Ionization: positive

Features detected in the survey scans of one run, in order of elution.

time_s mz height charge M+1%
749 639.277 2.3e1 - -
749 140.947 2.8e1 - -
749 313.899 2.5e1 - -
750 504.163 3.7e1 - -
750 244.883 2.6e1 - -
750 429.235 6.2e1 - -
750 261.219 4.7e1 - -
750 141.982 4.3e1 - -
750 100.957 3.9e1 - -
751 244.948 2.8e1 - -
751 504.172 3.6e1 - -
752 103.959 2.4e1 - -
752 205.082 4.6e1 - -
752 187.922 2.3e1 - -
753 522.346 2.3e1 - -
753 144.981 3.1e1 - -
753 732.551 2.3e1 - -
754 279.156 8.4e1 - -
754 285.167 5.1e1 - -
754 448.240 3.7e1 - -
755 140.994 8.8e1 - -
755 242.952 5.5e1 - -
755 481.007 2.6e1 - -
756 276.049 7.7e1 - -
757 245.878 5.8e1 - -
757 284.910 3.5e1 - -
757 140.986 1.0e2 - -
757 223.985 3.7e1 - -
758 142.991 3.7e1 - -
758 603.089 2.5e1 - -
760 297.078 2.6e1 - -
760 505.158 5.4e1 - -
760 223.986 3.9e1 - -
760 839.500 3.0e1 - -
761 261.219 3.7e1 - -
761 147.932 1.0e2 - -
761 732.553 3.5e1 - -
761 504.170 3.2e1 - -
762 141.986 3.3e1 - -
762 219.988 4.5e1 - -
